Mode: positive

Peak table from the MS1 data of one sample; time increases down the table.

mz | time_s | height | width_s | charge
642.601 | 989 | 2.5e1 | 9 | -
143.966 | 989 | 2.3e1 | 6 | -
561.526 | 989 | 2.1e1 | 5 | -
585.521 | 989 | 1.5e1 | 5 | -
707.486 | 989 | 7.1e0 | 3 | -
576.563 | 989 | 3.9e1 | 4 | -
602.569 | 989 | 2.9e1 | 8 | -
406.335 | 989 | 2.2e1 | 5 | -
560.519 | 990 | 2.4e1 | 8 | -
243.891 | 990 | 1.9e1 | 9 | -
533.485 | 990 | 1.2e1 | 3 | -
608.618 | 990 | 4.0e1 | 6 | -
582.611 | 990 | 3.8e1 | 6 | -
603.557 | 990 | 3.1e1 | 6 | -
609.613 | 990 | 2.8e1 | 7 | -
537.515 | 990 | 2.5e1 | 5 | -
704.705 | 990 | 2.4e1 | 5 | -
103.963 | 990 | 2.3e1 | 8 | -
539.530 | 990 | 1.7e1 | 4 | -
575.417 | 990 | 1.6e1 | 5 | -
616.574 | 991 | 3.2e1 | 5 | -
540.535 | 991 | 2.9e1 | 5 | -
593.597 | 991 | 2.7e1 | 8 | -
631.604 | 991 | 1.5e1 | 4 | -
673.652 | 991 | 1.5e1 | 4 | -
667.689 | 991 | 1.1e1 | 6 | -
324.340 | 991 | 3.0e1 | 4 | -
331.217 | 991 | 1.2e1 | 4 | -
497.494 | 991 | 8.6e0 | 5 | -
282.224 | 991 | 8.1e0 | 4 | -
522.511 | 992 | 2.5e1 | 5 | -
534.508 | 992 | 2.4e1 | 3 | -
511.497 | 992 | 1.2e1 | 5 | -
702.546 | 992 | 1.0e1 | 7 | -
495.461 | 992 | 8.4e0 | 4 | -
927.275 | 992 | 8.8e0 | 4 | -
680.701 | 993 | 2.1e1 | 5 | -
611.188 | 993 | 1.9e1 | 3 | -
629.573 | 993 | 1.8e1 | 11 | -
670.642 | 993 | 1.7e1 | 6 | -
599.519 | 993 | 1.4e1 | 5 | -
223.991 | 993 | 1.2e1 | 6 | -
185.123 | 993 | 9.1e0 | 5 | -
580.592 | 993 | 4.7e1 | 7 | -
664.666 | 993 | 3.2e1 | 8 | -
539.520 | 993 | 1.9e1 | 3 | -
573.509 | 993 | 1.9e1 | 13 | -
559.504 | 993 | 1.6e1 | 5 | -
170.097 | 993 | 1.6e1 | 7 | -
708.725 | 993 | 1.4e1 | 5 | -
555.574 | 993 | 1.4e1 | 6 | -
590.570 | 994 | 4.1e1 | 3 | -
569.568 | 994 | 1.8e1 | 4 | -
692.679 | 994 | 1.6e1 | 5 | -
519.468 | 994 | 1.6e1 | 8 | -
284.920 | 994 | 9.1e0 | 5 | -
582.596 | 994 | 3.6e1 | 3 | -
646.620 | 994 | 3.2e1 | 7 | -
565.544 | 994 | 2.8e1 | 12 | -
617.595 | 994 | 2.0e1 | 5 | -
718.723 | 994 | 2.0e1 | 9 | -
654.614 | 994 | 1.8e1 | 6 | -
583.612 | 994 | 1.8e1 | 3 | -
583.482 | 994 | 9.4e0 | 6 | -
646.631 | 995 | 3.5e1 | 5 | -
636.635 | 995 | 3.4e1 | 7 | -
601.553 | 995 | 1.9e1 | 7 | -
129.991 | 995 | 1.4e1 | 9 | -
715.210 | 995 | 1.4e1 | 7 | -
105.963 | 995 | 1.1e1 | 4 | -
136.026 | 995 | 1.1e1 | 5 | -
720.732 | 995 | 1.1e1 | 3 | -
564.552 | 995 | 4.1e1 | 16 | -
618.603 | 995 | 3.9e1 | 7 | -
563.532 | 995 | 2.5e1 | 3 | -
623.628 | 995 | 2.3e1 | 4 | -
503.442 | 995 | 1.1e1 | 3 | -
511.508 | 995 | 1.1e1 | 5 | -
142.099 | 995 | 1.0e1 | 4 | -
604.574 | 996 | 3.9e1 | 7 | -
548.516 | 996 | 3.3e1 | 5 | -
624.633 | 996 | 2.8e1 | 5 | -
575.526 | 996 | 2.7e1 | 5 | -
706.728 | 996 | 1.7e1 | 5 | -
532.484 | 996 | 1.6e1 | 5 | -
626.550 | 996 | 1.5e1 | 5 | -
492.454 | 996 | 1.0e1 | 4 | -
338.351 | 996 | 4.3e1 | 7 | -
649.631 | 996 | 2.5e1 | 3 | -
661.641 | 996 | 2.4e1 | 6 | -
170.100 | 996 | 1.5e1 | 4 | -
596.616 | 997 | 3.7e1 | 6 | -
662.656 | 997 | 2.9e1 | 4 | 1
103.958 | 997 | 2.6e1 | 5 | -
603.564 | 997 | 2.2e1 | 4 | -
184.995 | 997 | 2.2e1 | 5 | -
215.135 | 997 | 2.1e1 | 8 | -
599.526 | 997 | 1.1e1 | 4 | -
621.607 | 997 | 3.0e1 | 6 | -
660.646 | 997 | 2.9e1 | 7 | -
229.144 | 997 | 2.0e1 | 3 | -
631.599 | 997 | 1.7e1 | 8 | -
546.511 | 997 | 1.6e1 | 4 | -
684.648 | 998 | 1.7e1 | 5 | -
632.609 | 999 | 4.6e1 | 6 | -
620.607 | 999 | 3.9e1 | 5 | -
436.355 | 999 | 3.3e1 | 4 | -
182.192 | 999 | 2.9e1 | 9 | -
630.592 | 999 | 2.6e1 | 5 | -
136.025 | 999 | 1.1e1 | 4 | -
542.564 | 999 | 9.9e0 | 5 | -
146.985 | 1000 | 4.6e1 | 25 | -
642.581 | 1000 | 2.3e1 | 4 | -
692.690 | 1000 | 2.0e1 | 4 | -
427.294 | 1000 | 9.1e0 | 4 | -
747.729 | 1000 | 8.1e0 | 4 | -
436.347 | 1000 | 3.8e1 | 6 | -
261.146 | 1000 | 2.4e1 | 3 | -
143.961 | 1000 | 2.1e1 | 7 | -
521.488 | 1000 | 1.5e1 | 4 | -
359.247 | 1000 | 1.1e1 | 4 | -
150.034 | 1000 | 1.0e1 | 4 | -
528.438 | 1000 | 6.1e0 | 3 | -
568.591 | 1001 | 4.0e1 | 6 | -
608.618 | 1001 | 4.0e1 | 5 | -
273.175 | 1001 | 3.8e1 | 5 | -
662.674 | 1001 | 3.2e1 | 5 | -
588.549 | 1001 | 2.8e1 | 5 | -
718.733 | 1001 | 1.2e1 | 3 | -
141.988 | 1001 | 1.1e1 | 4 | -
715.207 | 1001 | 9.1e0 | 3 | -
624.641 | 1001 | 3.1e1 | 9 | -
617.580 | 1001 | 1.6e1 | 3 | -
687.671 | 1001 | 1.2e1 | 5 | -
598.629 | 1001 | 1.0e1 | 4 | -
284.918 | 1001 | 7.1e0 | 3 | -
578.559 | 1002 | 4.5e1 | 14 | -
675.655 | 1002 | 1.9e1 | 7 | -
587.549 | 1002 | 1.7e1 | 5 | -
708.719 | 1002 | 1.4e1 | 7 | -
610.624 | 1002 | 3.4e1 | 6 | -
579.572 | 1002 | 2.7e1 | 9 | -
546.487 | 1002 | 1.8e1 | 3 | -
700.657 | 1002 | 1.5e1 | 3 | -
250.182 | 1002 | 1.4e1 | 6 | -
538.536 | 1003 | 4.2e1 | 26 | -
628.581 | 1003 | 2.6e1 | 7 | -
141.001 | 1003 | 1.4e1 | 5 | -
514.519 | 1003 | 1.1e1 | 5 | -
646.636 | 1003 | 3.7e1 | 6 | -
217.106 | 1003 | 1.7e1 | 8 | -
686.651 | 1003 | 1.5e1 | 4 | -
613.538 | 1003 | 1.4e1 | 4 | -
141.961 | 1003 | 1.3e1 | 6 | -
478.457 | 1003 | 8.4e0 | 5 | -
147.936 | 1003 | 8.1e0 | 6 | -
592.574 | 1004 | 4.4e1 | 11 | -
590.565 | 1004 | 3.9e1 | 10 | -
507.473 | 1004 | 1.5e1 | 4 | -
726.686 | 1004 | 1.0e1 | 5 | -
566.572 | 1004 | 3.7e1 | 5 | -
588.559 | 1004 | 3.0e1 | 3 | -
394.314 | 1004 | 2.2e1 | 3 | -
574.543 | 1004 | 2.2e1 | 4 | -
124.091 | 1004 | 1.1e1 | 5 | -
627.560 | 1004 | 1.0e1 | 3 | -
611.184 | 1004 | 9.1e0 | 4 | -
136.032 | 1004 | 7.1e0 | 3 | -
608.606 | 1005 | 3.9e1 | 4 | -
550.546 | 1005 | 3.5e1 | 5 | -
607.590 | 1005 | 2.8e1 | 5 | -
522.491 | 1005 | 2.4e1 | 4 | -
693.720 | 1005 | 1.5e1 | 3 | -
513.525 | 1005 | 1.2e1 | 6 | -
429.261 | 1005 | 1.1e1 | 4 | -
338.346 | 1005 | 3.9e1 | 4 | -
650.667 | 1005 | 3.1e1 | 4 | -
524.531 | 1005 | 2.8e1 | 3 | -
577.553 | 1005 | 2.6e1 | 4 | -
684.644 | 1005 | 1.5e1 | 6 | -
331.212 | 1005 | 1.4e1 | 3 | -
226.959 | 1005 | 1.3e1 | 8 | -
549.511 | 1006 | 3.2e1 | 4 | -
540.552 | 1006 | 2.9e1 | 9 | -
591.561 | 1006 | 2.6e1 | 5 | -
571.485 | 1006 | 2.2e1 | 6 | -
547.490 | 1006 | 1.8e1 | 4 | -
647.616 | 1006 | 1.8e1 | 5 | -
129.991 | 1006 | 1.6e1 | 6 | -
184.992 | 1006 | 1.4e1 | 3 | -
622.616 | 1006 | 4.2e1 | 8 | -
670.626 | 1006 | 2.0e1 | 5 | -
480.450 | 1006 | 1.5e1 | 5 | -
517.456 | 1006 | 1.4e1 | 11 | -
359.240 | 1006 | 1.4e1 | 4 | -
803.563 | 1006 | 1.0e1 | 5 | -
634.625 | 1007 | 4.5e1 | 5 | -
664.680 | 1007 | 4.1e1 | 3 | -
662.655 | 1007 | 3.9e1 | 7 | -
652.665 | 1007 | 2.9e1 | 8 | -
496.484 | 1007 | 2.1e1 | 5 | -
569.581 | 1007 | 1.9e1 | 3 | -
504.463 | 1007 | 8.1e0 | 4 | -
599.645 | 1007 | 7.3e0 | 5 | -
590.556 | 1007 | 3.6e1 | 6 | -
541.136 | 1007 | 3.6e1 | 5 | -
628.574 | 1007 | 2.7e1 | 9 | -
672.644 | 1007 | 2.3e1 | 3 | -
651.659 | 1007 | 1.8e1 | 4 | -
533.480 | 1007 | 1.4e1 | 5 | -
543.463 | 1007 | 1.0e1 | 5 | -
491.428 | 1007 | 1.0e1 | 4 | -
545.498 | 1008 | 1.8e1 | 5 | -
641.585 | 1008 | 1.2e1 | 6 | -
602.564 | 1008 | 3.2e1 | 7 | -
690.688 | 1008 | 2.8e1 | 4 | -
562.538 | 1008 | 2.8e1 | 14 | -
619.605 | 1008 | 2.0e1 | 5 | -
587.537 | 1008 | 1.8e1 | 7 | -
654.602 | 1008 | 1.8e1 | 4 | -
112.019 | 1008 | 9.2e0 | 4 | -
579.571 | 1009 | 2.9e1 | 10 | -
547.504 | 1009 | 1.8e1 | 4 | -
487.372 | 1009 | 1.7e1 | 9 | -
279.168 | 1009 | 1.7e1 | 5 | -
620.605 | 1009 | 4.2e1 | 5 | 1
393.308 | 1009 | 3.8e1 | 7 | -
646.627 | 1009 | 3.4e1 | 4 | -
546.497 | 1009 | 2.2e1 | 7 | -
520.489 | 1009 | 2.0e1 | 6 | -
105.958 | 1009 | 1.4e1 | 5 | -
171.150 | 1009 | 1.0e1 | 4 | -
641.675 | 1009 | 1.0e1 | 5 | -
354.287 | 1009 | 9.1e0 | 5 | -
594.597 | 1010 | 4.5e1 | 8 | -
596.616 | 1010 | 4.3e1 | 7 | -
589.552 | 1010 | 2.2e1 | 8 | -
611.633 | 1010 | 2.0e1 | 6 | -
102.096 | 1010 | 2.0e1 | 4 | -
647.639 | 1010 | 1.8e1 | 3 | -
653.681 | 1010 | 1.1e1 | 6 | -
564.548 | 1010 | 4.4e1 | 6 | -
704.709 | 1010 | 2.2e1 | 7 | -
637.647 | 1010 | 2.2e1 | 3 | -
689.663 | 1010 | 2.0e1 | 4 | -
273.178 | 1011 | 3.4e1 | 6 | -
103.960 | 1011 | 2.2e1 | 14 | -
617.573 | 1011 | 2.2e1 | 5 | -
525.514 | 1011 | 1.9e1 | 6 | -
495.478 | 1011 | 1.1e1 | 7 | -
707.494 | 1011 | 6.1e0 | 5 | -
590.567 | 1011 | 4.2e1 | 8 | -
565.541 | 1011 | 2.8e1 | 5 | -
549.523 | 1011 | 2.2e1 | 7 | -
597.608 | 1011 | 2.1e1 | 4 | -
669.613 | 1011 | 1.1e1 | 4 | -
606.605 | 1012 | 4.4e1 | 4 | -
678.673 | 1012 | 3.1e1 | 9 | -
605.589 | 1012 | 2.9e1 | 8 | -
265.965 | 1012 | 1.4e1 | 5 | -
147.936 | 1012 | 9.9e0 | 7 | -
662.662 | 1012 | 3.2e1 | 4 | -
217.109 | 1012 | 2.5e1 | 7 | -
532.478 | 1012 | 2.2e1 | 3 | -
545.470 | 1012 | 1.3e1 | 5 | -
699.690 | 1012 | 6.8e0 | 4 | -
664.689 | 1013 | 2.9e1 | 4 | -
215.131 | 1013 | 2.5e1 | 12 | -
582.602 | 1013 | 3.9e1 | 16 | -
536.522 | 1013 | 2.9e1 | 11 | -
526.542 | 1013 | 2.8e1 | 5 | -
614.565 | 1013 | 2.5e1 | 5 | -
593.586 | 1013 | 2.4e1 | 8 | -
301.165 | 1013 | 1.4e1 | 5 | -
732.668 | 1013 | 1.2e1 | 5 | -
479.439 | 1013 | 9.1e0 | 3 | -
486.496 | 1013 | 6.1e0 | 7 | -
552.546 | 1014 | 4.4e1 | 9 | -
526.534 | 1014 | 2.6e1 | 5 | -
550.539 | 1014 | 3.8e1 | 7 | -
588.537 | 1014 | 3.1e1 | 10 | -
644.623 | 1014 | 2.8e1 | 3 | -
660.639 | 1014 | 2.7e1 | 7 | -
591.565 | 1014 | 2.4e1 | 6 | -
226.960 | 1014 | 1.4e1 | 5 | -
564.559 | 1015 | 4.1e1 | 3 | -
562.530 | 1015 | 2.9e1 | 5 | -
621.600 | 1015 | 2.9e1 | 6 | -
560.521 | 1015 | 2.0e1 | 4 | -
570.608 | 1015 | 1.5e1 | 4 | -
141.002 | 1015 | 7.1e0 | 6 | -
646.626 | 1015 | 4.4e1 | 3 | -
534.506 | 1015 | 2.5e1 | 10 | -
575.529 | 1015 | 2.2e1 | 3 | -
265.961 | 1015 | 1.1e1 | 6 | -
157.090 | 1015 | 8.4e0 | 3 | -
634.629 | 1016 | 4.1e1 | 11 | -
576.560 | 1016 | 3.7e1 | 3 | -
563.537 | 1016 | 2.7e1 | 9 | -
631.601 | 1016 | 2.5e1 | 5 | -
696.634 | 1016 | 1.6e1 | 4 | -
505.452 | 1016 | 1.0e1 | 5 | -
504.458 | 1016 | 9.1e0 | 5 | -
610.627 | 1016 | 3.7e1 | 7 | -
607.589 | 1016 | 2.4e1 | 5 | -
100.508 | 1016 | 5.1e0 | 2 | -
658.642 | 1017 | 2.9e1 | 5 | -
549.506 | 1017 | 2.1e1 | 3 | -
665.662 | 1017 | 2.0e1 | 5 | -
556.584 | 1017 | 1.4e1 | 3 | -
535.494 | 1017 | 2.2e1 | 7 | -
170.099 | 1017 | 1.7e1 | 4 | -
680.736 | 1017 | 1.1e1 | 3 | -
493.445 | 1017 | 8.1e0 | 9 | -
548.512 | 1018 | 2.3e1 | 3 | -
598.524 | 1018 | 1.8e1 | 4 | -
656.603 | 1018 | 1.5e1 | 4 | -
193.160 | 1019 | 4.5e1 | 3 | -
613.533 | 1019 | 1.3e1 | 6 | -
678.692 | 1019 | 4.5e1 | 9 | -
697.656 | 1019 | 3.6e1 | 4 | -
374.312 | 1019 | 3.4e1 | 5 | -
408.321 | 1019 | 2.9e1 | 2 | -
221.179 | 1019 | 2.1e1 | 3 | -
487.363 | 1019 | 2.0e1 | 4 | -
587.526 | 1020 | 2.2e1 | 6 | -
211.176 | 1020 | 3.8e1 | 4 | -
352.328 | 1020 | 1.0e1 | 3 | -
313.341 | 1021 | 3.6e1 | 4 | -
566.566 | 1021 | 4.4e1 | 16 | -
552.557 | 1021 | 4.2e1 | 3 | -
595.604 | 1021 | 2.5e1 | 5 | -
722.727 | 1022 | 1.3e1 | 3 | -
539.541 | 1022 | 2.8e1 | 8 | -
728.697 | 1022 | 1.2e1 | 4 | -
550.534 | 1023 | 4.4e1 | 4 | -
413.274 | 1023 | 4.2e1 | 7 | -
591.575 | 1023 | 2.9e1 | 6 | -
625.645 | 1023 | 2.8e1 | 3 | -
596.620 | 1023 | 4.4e1 | 12 | -
510.509 | 1023 | 3.2e1 | 8 | -
672.644 | 1023 | 3.1e1 | 15 | -
520.488 | 1023 | 2.1e1 | 4 | -
533.483 | 1023 | 2.0e1 | 4 | -
693.707 | 1023 | 1.9e1 | 5 | -
215.134 | 1023 | 1.8e1 | 3 | -
703.698 | 1023 | 1.7e1 | 6 | -
129.989 | 1023 | 1.2e1 | 4 | -
391.295 | 1024 | 3.5e1 | 11 | -
565.549 | 1024 | 3.4e1 | 4 | -
589.545 | 1024 | 3.2e1 | 3 | -
686.641 | 1024 | 2.6e1 | 5 | -
523.511 | 1024 | 2.2e1 | 6 | -
573.516 | 1024 | 2.0e1 | 4 | -
504.468 | 1024 | 1.2e1 | 7 | -
477.415 | 1024 | 1.0e1 | 4 | -
182.195 | 1024 | 4.5e1 | 6 | -
602.566 | 1024 | 3.9e1 | 4 | -
603.565 | 1024 | 3.1e1 | 7 | -
581.580 | 1024 | 3.0e1 | 3 | -
560.518 | 1024 | 3.0e1 | 9 | -
217.113 | 1024 | 2.3e1 | 6 | -
496.492 | 1024 | 2.1e1 | 5 | -
734.750 | 1024 | 1.6e1 | 6 | -
498.512 | 1024 | 1.6e1 | 10 | -
359.241 | 1024 | 1.4e1 | 5 | -
927.222 | 1024 | 7.1e0 | 5 | -
597.620 | 1025 | 2.5e1 | 5 | -
521.475 | 1025 | 2.0e1 | 5 | -
641.564 | 1025 | 1.4e1 | 4 | -
567.573 | 1025 | 4.1e1 | 11 | -
714.663 | 1025 | 2.0e1 | 5 | -
500.529 | 1025 | 1.3e1 | 6 | -
512.528 | 1026 | 3.1e1 | 6 | -
615.543 | 1026 | 2.5e1 | 2 | -
393.306 | 1026 | 1.6e1 | 2 | -
736.541 | 1026 | 3.1e1 | 4 | -
551.525 | 1026 | 2.6e1 | 5 | -
559.502 | 1026 | 1.9e1 | 7 | -
492.444 | 1026 | 1.4e1 | 7 | -
664.668 | 1027 | 4.4e1 | 7 | -
609.602 | 1027 | 3.4e1 | 4 | -
571.497 | 1027 | 2.4e1 | 8 | -
555.571 | 1027 | 2.2e1 | 4 | -
742.726 | 1027 | 1.2e1 | 6 | -
637.650 | 1027 | 3.3e1 | 5 | -
686.671 | 1027 | 2.7e1 | 2 | -
508.488 | 1027 | 2.6e1 | 6 | -
265.968 | 1027 | 2.3e1 | 4 | -
643.593 | 1027 | 2.2e1 | 7 | -
655.609 | 1027 | 1.8e1 | 9 | -
681.497 | 1027 | 1.8e1 | 5 | -
304.982 | 1027 | 1.3e1 | 5 | -
728.702 | 1027 | 1.3e1 | 3 | -
326.890 | 1027 | 6.1e0 | 4 | -
540.558 | 1028 | 3.5e1 | 4 | -
699.676 | 1028 | 1.4e1 | 6 | -
491.447 | 1028 | 1.2e1 | 5 | -
666.693 | 1028 | 4.2e1 | 2 | -
569.564 | 1028 | 2.6e1 | 4 | -
